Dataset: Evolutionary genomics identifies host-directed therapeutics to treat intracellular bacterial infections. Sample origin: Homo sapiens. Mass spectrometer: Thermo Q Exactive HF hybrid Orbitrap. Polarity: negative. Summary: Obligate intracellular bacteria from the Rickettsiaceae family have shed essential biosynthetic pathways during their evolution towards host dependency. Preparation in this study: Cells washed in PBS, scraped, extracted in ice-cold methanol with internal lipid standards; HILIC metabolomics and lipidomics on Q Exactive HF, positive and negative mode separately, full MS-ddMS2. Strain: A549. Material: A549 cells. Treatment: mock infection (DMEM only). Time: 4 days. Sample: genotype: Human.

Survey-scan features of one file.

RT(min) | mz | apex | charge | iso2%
3.50 | 205.052 | 2.2e5 | - | -
3.50 | 251.863 | 1.7e5 | - | -
3.50 | 202.042 | 1.7e5 | - | -
3.50 | 174.002 | 1.6e5 | - | -
3.50 | 188.050 | 1.6e5 | - | -
3.50 | 118.992 | 1.4e5 | - | -
3.50 | 358.995 | 1.1e5 | - | -
3.50 | 319.002 | 1.1e5 | - | -
3.50 | 271.001 | 1.0e5 | - | -
3.50 | 325.009 | 1.0e5 | - | -
3.51 | 137.036 | 1.1e6 | 1 | -
3.51 | 146.983 | 7.0e5 | - | -
3.51 | 239.004 | 3.7e5 | - | -
3.51 | 217.012 | 3.0e5 | - | -
3.51 | 226.995 | 2.9e5 | - | -
3.51 | 323.007 | 2.9e5 | - | -
3.51 | 192.998 | 2.5e5 | - | -
3.51 | 71.014 | 2.1e5 | - | -
3.51 | 229.952 | 2.1e5 | - | -
3.51 | 187.032 | 1.9e5 | - | -
3.51 | 148.980 | 1.8e5 | - | -
3.51 | 143.071 | 1.7e5 | - | -
3.51 | 341.004 | 1.6e5 | - | -
3.51 | 101.024 | 1.4e5 | - | -
3.51 | 155.952 | 1.3e5 | - | -
3.51 | 245.966 | 1.3e5 | - | -
3.51 | 234.976 | 1.1e5 | - | -
3.51 | 227.059 | 1.1e5 | - | -
3.52 | 278.981 | 3.3e5 | - | -
3.52 | 373.011 | 1.5e5 | - | -
3.52 | 283.030 | 1.3e5 | - | -
3.52 | 100.004 | 1.2e5 | - | -
3.53 | 89.019 | 9.4e5 | - | -
3.54 | 186.996 | 3.4e5 | - | -
3.54 | 93.046 | 2.3e5 | - | -
3.54 | 126.998 | 1.3e5 | - | -
3.55 | 213.078 | 1.2e5 | - | -
3.56 | 186.040 | 1.1e5 | - | -
3.57 | 187.089 | 2.4e5 | - | -
3.57 | 72.993 | 1.2e5 | - | -
3.57 | 305.023 | 1.0e5 | - | -
3.58 | 90.987 | 2.5e5 | - | -
3.58 | 90.012 | 1.8e5 | - | -
3.58 | 144.030 | 1.4e5 | - | -
3.58 | 362.875 | 1.4e5 | - | -
3.58 | 162.030 | 1.0e5 | - | -
3.58 | 130.033 | 1.0e5 | - | -
3.58 | 117.929 | 9.7e4 | - | -
3.59 | 99.926 | 6.6e5 | - | -
3.59 | 125.873 | 2.2e5 | - | -
3.59 | 102.957 | 1.3e5 | - | -
3.59 | 405.017 | 1.3e5 | - | -
3.59 | 217.883 | 1.2e5 | - | -
3.59 | 157.863 | 1.1e5 | - | -
3.59 | 351.008 | 1.1e5 | - | -
3.59 | 88.004 | 1.1e5 | - | -
3.59 | 146.987 | 1.1e5 | - | -
3.59 | 172.986 | 9.8e4 | - | -
3.59 | 213.889 | 8.9e5 | - | -
3.59 | 215.886 | 5.5e5 | - | -
3.59 | 179.034 | 2.2e5 | - | -
3.59 | 185.012 | 1.8e5 | - | -
3.59 | 279.068 | 1.5e5 | - | -
3.59 | 249.866 | 1.5e5 | - | -
3.59 | 202.038 | 1.4e5 | - | -
3.59 | 132.035 | 1.1e5 | - | -
3.59 | 358.995 | 1.1e5 | - | -
3.59 | 271.001 | 1.0e5 | - | -
3.59 | 264.991 | 9.9e4 | - | -
3.60 | 91.020 | 2.1e5 | - | -
3.60 | 101.934 | 1.4e5 | - | -
3.60 | 214.897 | 1.1e5 | - | -
3.61 | 119.054 | 1.2e5 | - | -
3.62 | 198.060 | 1.3e5 | - | -
3.62 | 200.998 | 1.1e5 | - | -
3.62 | 168.067 | 1.4e5 | - | -
3.63 | 186.993 | 1.5e5 | - | -
3.63 | 113.926 | 9.8e4 | - | -
3.65 | 159.028 | 1.1e5 | - | -
3.66 | 343.058 | 1.5e5 | - | -
3.66 | 186.997 | 1.1e5 | - | -
3.67 | 187.050 | 1.6e5 | - | -
3.68 | 89.041 | 8.3e5 | - | -
3.70 | 232.048 | 4.1e5 | - | -
3.71 | 233.040 | 1.3e5 | - | -
3.71 | 289.003 | 2.7e5 | - | -
3.72 | 89.011 | 1.5e5 | - | -
3.72 | 186.060 | 1.0e5 | - | -
3.72 | 199.072 | 1.0e5 | - | -
3.73 | 463.097 | 1.6e5 | - | -
3.73 | 142.051 | 1.2e5 | - | -
3.74 | 345.037 | 1.0e5 | - | -
3.75 | 185.057 | 1.3e6 | - | -
3.75 | 73.029 | 1.0e6 | - | -
3.76 | 135.028 | 2.3e5 | - | -
3.76 | 316.022 | 1.7e5 | - | -
3.77 | 99.009 | 1.3e6 | - | -
3.77 | 267.021 | 1.0e6 | 1 | -
3.77 | 229.033 | 4.3e5 | - | -
3.79 | 294.040 | 4.6e5 | 1 | -
